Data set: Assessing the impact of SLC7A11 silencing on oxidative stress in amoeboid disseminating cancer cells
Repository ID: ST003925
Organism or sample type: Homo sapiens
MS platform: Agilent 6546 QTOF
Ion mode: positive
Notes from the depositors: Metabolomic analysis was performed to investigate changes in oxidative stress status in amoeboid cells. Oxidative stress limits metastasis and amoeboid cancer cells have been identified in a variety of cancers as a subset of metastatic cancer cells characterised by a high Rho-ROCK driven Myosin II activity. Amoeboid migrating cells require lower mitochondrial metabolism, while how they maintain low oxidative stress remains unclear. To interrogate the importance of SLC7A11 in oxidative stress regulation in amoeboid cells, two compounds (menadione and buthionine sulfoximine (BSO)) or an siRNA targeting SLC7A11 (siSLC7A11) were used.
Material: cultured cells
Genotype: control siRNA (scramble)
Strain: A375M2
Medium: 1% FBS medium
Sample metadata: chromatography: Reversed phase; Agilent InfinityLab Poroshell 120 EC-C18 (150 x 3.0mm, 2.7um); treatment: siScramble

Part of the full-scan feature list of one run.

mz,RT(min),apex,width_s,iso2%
268.262,16.95,2.2e4,9,-
280.298,16.95,2.2e4,9,-
297.288,16.95,1.6e4,7,-
339.622,16.95,1.5e4,8,-
339.644,16.95,1.4e4,8,-
339.599,16.95,1.3e4,8,-
361.317,16.95,9.7e3,6,-
339.715,16.95,9.1e3,8,22
310.308,16.95,8.4e3,9,-
339.778,16.95,6.7e3,5,-
339.733,16.95,6.7e3,9,-
339.825,16.95,5.9e3,8,-
127.122,16.95,5.6e3,9,-
126.091,16.95,5.3e3,6,-
339.927,16.95,4.8e3,7,-
339.244,16.96,5.1e3,9,-
339.871,16.96,5.0e3,9,-
339.846,16.96,4.9e3,11,-
339.852,16.98,4.9e3,9,-
369.187,17.00,9.0e3,8,-
209.152,17.02,6.1e3,6,-
374.324,17.02,5.5e3,5,-
525.284,17.02,4.5e3,28,-
103.955,17.03,1.4e4,253,-
466.398,17.03,1.1e4,5,-
277.176,17.03,7.6e3,8,-
449.147,17.05,1.7e4,5,-
365.312,17.05,1.5e4,5,-
587.301,17.05,7.6e3,16,-
515.354,17.05,7.3e3,10,-
490.358,17.05,6.9e3,4,-
343.330,17.05,5.9e3,6,-
511.247,17.05,5.9e3,7,-
537.206,17.05,5.6e3,5,-
649.627,17.05,4.5e3,8,-
371.325,17.07,1.1e4,7,-
456.197,17.07,9.9e3,6,-
393.307,17.07,6.2e3,6,-
372.309,17.07,6.1e3,5,-
338.261,17.08,5.0e3,6,-
943.667,17.08,4.7e3,6,-
513.264,17.12,1.2e4,10,-
258.278,17.15,2.2e4,6,-
380.253,17.15,4.5e3,5,-
522.257,17.17,4.9e3,4,-
898.317,17.18,7.9e3,9,-
529.201,17.18,4.5e3,7,-
319.056,17.20,2.3e4,6,-
311.305,17.20,6.7e3,4,-
118.086,17.20,6.3e3,21,-
179.105,17.20,4.9e3,6,-
426.367,17.22,7.5e3,7,-
322.345,17.22,5.8e3,30,-
315.155,17.23,7.1e3,5,-
331.129,17.23,5.6e3,6,-
423.197,17.23,5.5e3,7,-
507.196,17.25,1.2e4,7,-
467.193,17.25,6.3e3,5,-
351.192,17.25,5.0e3,8,-
256.298,17.27,8.9e3,6,-
261.144,17.27,4.9e3,10,-
867.366,17.28,1.2e4,4,-
415.209,17.28,1.1e4,6,-
851.393,17.28,5.3e3,4,-
967.590,17.28,5.2e3,6,-
951.591,17.28,4.9e3,6,-
475.323,17.30,1.1e4,23,-
355.280,17.30,5.2e3,58,-
285.106,17.32,5.1e3,7,-
462.840,17.32,5.0e3,41,-
515.281,17.32,5.0e3,13,-
369.345,17.33,5.5e3,8,-
617.244,17.35,2.2e4,8,-
359.144,17.35,1.8e4,6,-
391.327,17.35,1.5e4,5,-
305.170,17.35,1.2e4,7,-
375.119,17.35,5.9e3,6,-
649.629,17.35,4.9e3,56,-
442.216,17.35,4.8e3,11,-
434.333,17.37,1.7e4,6,-
808.576,17.37,5.8e3,35,-
435.334,17.37,5.3e3,6,-
1023.370,17.37,5.2e3,14,-
329.134,17.38,1.9e4,6,-
439.226,17.38,5.3e3,6,-
327.176,17.40,1.0e4,7,-
335.100,17.40,5.1e3,89,-
268.298,17.43,1.2e4,6,-
409.340,17.43,6.7e3,6,-
393.150,17.45,1.1e4,7,-
329.228,17.45,8.2e3,10,-
433.341,17.47,1.2e4,6,-
339.152,17.47,1.1e4,7,-
331.167,17.47,9.0e3,5,-
113.059,17.47,7.3e3,16,-
295.189,17.47,6.0e3,6,-
251.124,17.47,5.8e3,8,-
167.106,17.47,5.7e3,6,-
269.136,17.48,2.1e4,6,-
107.085,17.48,1.5e4,6,-
135.080,17.48,1.5e4,6,-
163.074,17.48,1.3e4,6,-
181.121,17.48,1.3e4,6,-
209.116,17.48,1.1e4,6,-
468.305,17.50,9.1e3,8,-
195.100,17.50,5.7e3,6,-
469.145,17.50,5.0e3,6,-
359.144,17.52,1.0e4,6,-
371.275,17.52,5.1e3,18,-
490.288,17.53,1.2e4,7,-
417.141,17.55,2.3e4,6,-
425.155,17.55,7.9e3,10,-
431.245,17.55,6.2e3,8,-
415.300,17.55,5.9e3,21,-
325.095,17.55,5.0e3,4,-
305.282,17.57,1.1e4,46,-
963.501,17.58,1.6e4,5,15
351.176,17.58,1.1e4,8,-
264.897,17.58,1.1e4,146,-
493.244,17.58,1.1e4,6,-
353.351,17.58,7.7e3,8,-
429.185,17.58,7.7e3,40,-
194.116,17.60,9.9e3,6,-
335.217,17.62,9.2e3,14,-
343.150,17.62,6.9e3,9,-
495.217,17.62,6.3e3,6,-
713.418,17.62,5.9e3,14,-
491.127,17.62,4.8e3,6,-
935.444,17.62,4.7e3,5,-
471.231,17.63,1.2e4,6,-
307.074,17.65,1.2e4,6,-
531.405,17.65,1.0e4,11,-
285.092,17.65,7.2e3,7,-
288.920,17.65,5.1e3,88,-
647.388,17.67,1.9e4,6,-
449.147,17.67,9.8e3,6,-
273.087,17.67,9.5e3,6,-
787.512,17.67,4.9e3,5,-
204.038,17.67,4.7e3,37,-
789.421,17.68,1.7e4,6,-
427.170,17.68,1.1e4,18,-
235.131,17.68,1.0e4,8,-
415.120,17.68,8.5e3,6,-
377.164,17.68,8.4e3,6,-
319.316,17.68,5.8e3,3,-
318.314,17.70,1.6e4,5,-
355.301,17.70,4.7e3,16,-
281.294,17.72,7.7e3,7,-
650.418,17.72,5.3e3,25,-
379.166,17.72,4.8e3,7,-
371.144,17.73,9.2e3,12,-
286.879,17.73,6.8e3,159,-
307.222,17.75,7.9e3,9,-
421.217,17.75,7.1e3,5,-
280.299,17.75,6.1e3,5,-
314.282,17.75,4.6e3,7,-
249.108,17.77,1.6e4,5,-
451.191,17.77,1.5e4,6,-
299.101,17.77,6.6e3,6,-
411.213,17.77,5.7e3,8,-
357.167,17.78,5.0e3,7,-
355.366,17.78,4.7e3,54,-
539.207,17.80,1.8e4,6,-
423.196,17.80,1.3e4,6,-
331.129,17.80,5.8e3,7,-
415.300,17.80,4.9e3,26,-
555.180,17.80,4.5e3,5,-
310.234,17.82,1.6e4,6,-
315.155,17.82,1.5e4,7,-
342.371,17.82,1.2e4,6,-
700.508,17.82,9.2e3,7,-
249.156,17.82,5.9e3,67,-
288.252,17.82,4.9e3,7,-
461.307,17.82,4.9e3,6,-
417.280,17.83,7.5e3,7,-
285.202,17.87,1.3e4,9,-
255.121,17.87,5.0e3,15,-
373.254,17.88,1.0e4,7,-
329.228,17.90,9.8e3,8,-
363.139,17.90,6.4e3,5,-
432.241,17.90,5.6e3,49,-
628.403,17.90,5.1e3,32,-
434.229,17.90,4.7e3,32,-
388.384,17.92,5.5e3,20,-
556.398,17.92,4.5e3,25,-
583.270,17.93,9.4e3,6,-
804.598,17.93,5.8e3,4,-
514.238,17.93,5.3e3,14,-
609.331,17.95,5.1e3,6,-
337.233,17.97,1.2e4,7,-
507.217,17.97,8.9e3,8,-
430.387,17.97,6.5e3,21,-
760.594,17.97,6.3e3,5,-
437.191,17.97,5.3e3,10,-
515.258,17.97,5.2e3,6,-
217.104,17.98,6.0e3,10,-
493.165,17.98,5.7e3,7,-
945.673,18.00,7.0e3,9,-
945.644,18.00,5.1e3,6,-
369.259,18.00,5.1e3,11,-
352.125,18.00,4.7e3,5,-
493.244,18.02,1.6e4,6,-
457.151,18.02,1.0e4,5,-
528.269,18.03,1.2e4,6,-
300.288,18.03,5.8e3,9,-
550.251,18.05,1.1e4,7,-
569.379,18.05,7.2e3,12,-
572.232,18.05,7.0e3,5,-
597.247,18.05,4.8e3,13,-
539.243,18.07,2.4e4,7,10
935.447,18.07,1.2e4,5,-
416.273,18.07,9.0e3,69,-
249.181,18.07,7.7e3,8,-
425.286,18.07,7.3e3,8,-
381.259,18.08,1.9e4,7,-
471.232,18.08,1.2e4,6,-
415.302,18.08,5.9e3,19,-
367.128,18.08,5.5e3,7,-
520.248,18.12,1.7e4,6,-
448.251,18.12,7.9e3,15,-
268.299,18.12,7.7e3,7,-
570.253,18.12,7.2e3,6,-
804.601,18.12,6.9e3,10,-
469.180,18.12,6.9e3,15,-
385.272,18.12,5.3e3,5,-
413.214,18.12,4.6e3,7,-
451.170,18.13,2.1e4,6,-
526.290,18.13,1.8e4,6,-
431.238,18.13,1.7e4,64,-
548.271,18.13,1.6e4,6,-
554.595,18.13,8.4e3,65,-
494.321,18.13,7.3e3,7,-
628.409,18.13,5.5e3,5,-
516.303,18.15,6.3e3,15,-
606.390,18.15,5.8e3,29,-
509.159,18.15,4.8e3,9,-
337.160,18.17,1.4e4,6,-
303.154,18.17,8.9e3,14,-
312.360,18.17,8.3e3,5,-
571.368,18.17,5.1e3,8,-
755.386,18.18,7.0e3,5,-
773.398,18.20,1.1e4,6,-
365.113,18.20,9.8e3,7,-
383.123,18.20,5.6e3,6,-
357.144,18.20,4.9e3,12,-
592.297,18.22,5.1e3,7,-
303.061,18.22,4.7e3,10,-
283.261,18.23,1.3e4,6,-
422.259,18.23,7.7e3,5,-
483.196,18.23,5.7e3,14,-
337.103,18.25,2.2e4,6,-
546.254,18.25,1.9e4,5,-
361.271,18.25,1.1e4,7,-
809.586,18.25,5.5e3,8,-
614.240,18.25,4.6e3,5,-
167.069,18.27,2.2e4,7,-
523.212,18.27,1.2e4,7,-
121.028,18.27,1.2e4,24,-
400.340,18.27,9.6e3,4,-
241.176,18.27,8.2e3,5,-
355.085,18.27,7.9e3,6,-
119.085,18.27,7.7e3,6,-
149.059,18.27,6.4e3,5,-
547.254,18.27,5.8e3,4,-
869.504,18.27,5.0e3,4,-
839.284,18.28,1.8e4,6,24
149.030,18.28,9.2e3,68,-
481.258,18.28,8.3e3,6,-
302.143,18.28,6.2e3,75,-
459.131,18.28,5.7e3,6,-
391.144,18.28,5.7e3,5,-
251.235,18.28,5.2e3,34,-
453.371,18.28,5.0e3,6,-
339.176,18.30,2.3e4,14,-
481.252,18.30,1.1e4,75,-
590.319,18.30,6.3e3,6,-
568.337,18.30,5.4e3,7,-
599.235,18.32,1.1e4,6,-
322.345,18.32,6.2e3,19,-
661.270,18.32,5.2e3,7,-
415.406,18.32,4.7e3,6,-
436.340,18.33,9.9e3,18,-
221.116,18.33,5.4e3,9,-
357.183,18.33,5.4e3,6,-
496.298,18.33,5.0e3,6,-
407.165,18.35,1.6e4,6,-
279.157,18.35,1.3e4,74,-
806.549,18.35,1.3e4,50,-
277.177,18.35,6.1e3,10,-
583.269,18.35,4.5e3,5,-
673.206,18.37,8.1e3,4,-
439.171,18.37,7.0e3,11,-
205.157,18.37,5.9e3,5,-
533.362,18.37,5.4e3,18,-
270.313,18.37,4.8e3,10,-
373.366,18.37,4.6e3,47,-
381.144,18.38,6.0e3,7,-
944.664,18.40,2.2e4,92,-
167.033,18.40,1.3e4,59,-
282.278,18.40,1.1e4,27,-
150.026,18.40,9.5e3,73,-
315.154,18.40,7.6e3,8,-
321.239,18.40,5.5e3,98,-
372.363,18.42,1.5e4,42,-
365.191,18.42,1.1e4,8,-
389.170,18.42,6.9e3,7,-
1067.796,18.42,5.8e3,18,-
481.543,18.42,5.1e3,16,-
400.339,18.42,4.7e3,7,-
411.356,18.45,1.3e4,5,-
337.073,18.45,6.2e3,6,-
372.345,18.47,1.8e4,5,-
566.318,18.47,1.2e4,8,-
653.358,18.47,1.2e4,7,-
544.337,18.47,1.2e4,6,-
104.106,18.47,1.1e4,25,-
426.356,18.47,8.2e3,4,-
539.243,18.47,7.8e3,6,-
307.150,18.47,4.6e3,8,-
359.198,18.48,1.9e4,5,-
771.454,18.48,1.3e4,5,-
317.170,18.48,4.9e3,5,-
519.078,18.48,4.7e3,6,-
929.672,18.50,1.5e4,81,-
397.157,18.50,8.2e3,7,-
520.337,18.50,4.5e3,8,-
259.129,18.52,4.8e3,4,-
223.110,18.53,9.9e3,6,-
340.184,18.53,5.5e3,6,-
388.386,18.53,5.2e3,17,-
625.309,18.53,5.1e3,4,-
355.149,18.53,4.7e3,10,-
345.182,18.55,6.8e3,7,-
502.289,18.55,5.7e3,7,-
524.271,18.55,4.6e3,6,-
184.205,18.57,1.8e4,5,-
568.337,18.57,5.8e3,7,-
590.318,18.57,5.5e3,8,-
495.217,18.60,8.6e3,6,-
584.377,18.60,6.9e3,20,-
1053.386,18.60,6.2e3,4,-
415.206,18.60,4.6e3,9,-
436.340,18.62,1.0e4,24,-
429.164,18.62,7.1e3,6,-
451.227,18.62,5.2e3,7,-
806.567,18.62,5.2e3,14,-
528.305,18.63,1.8e4,5,-
392.286,18.63,1.5e4,64,-
353.134,18.63,1.4e4,6,-
572.270,18.63,7.1e3,6,-
550.288,18.65,1.7e4,6,-
599.235,18.65,8.3e3,5,-
354.283,18.65,7.3e3,5,-
804.601,18.65,6.3e3,8,-
592.260,18.65,5.2e3,8,-
573.168,18.67,7.1e3,6,-
209.152,18.68,1.3e4,7,-
821.522,18.68,5.0e3,14,-
548.293,18.68,4.5e3,32,-
336.176,18.70,8.6e3,6,-
1068.797,18.70,7.5e3,15,-
416.372,18.72,9.5e3,6,-
431.296,18.72,5.0e3,7,-
322.178,18.72,4.9e3,5,-
945.665,18.75,8.8e3,87,-
565.209,18.75,4.9e3,4,-
504.303,18.75,4.6e3,9,-
205.158,18.75,4.5e3,17,-
343.244,18.77,6.9e3,7,-
511.246,18.77,6.1e3,27,-
540.402,18.77,5.3e3,16,-
566.317,18.77,5.2e3,6,-
299.218,18.78,7.9e3,7,-
930.671,18.80,5.5e3,15,-
305.207,18.80,4.6e3,25,-
381.144,18.82,1.3e4,6,-
399.097,18.82,9.5e3,5,-
222.147,18.82,7.4e3,5,-
913.520,18.82,7.2e3,5,-
261.087,18.82,5.6e3,5,-
365.264,18.82,5.3e3,26,-
381.087,18.83,1.7e4,6,-
879.515,18.83,1.4e4,6,41
895.510,18.83,1.3e4,6,-
247.072,18.83,1.3e4,7,-
755.388,18.83,9.6e3,6,-
226.950,18.83,9.6e3,51,-
897.523,18.83,8.7e3,6,-
343.131,18.83,6.4e3,7,-
507.218,18.83,5.2e3,18,-
244.129,18.83,4.5e3,6,-
484.227,18.85,5.5e3,6,-
397.139,18.87,1.3e4,6,-
581.254,18.87,9.0e3,7,-
105.033,18.87,8.0e3,7,-
340.392,18.87,7.2e3,7,-
562.366,18.87,5.7e3,28,-
721.481,18.87,4.7e3,36,-
367.128,18.88,2.3e4,6,-
757.401,18.88,7.2e3,7,-
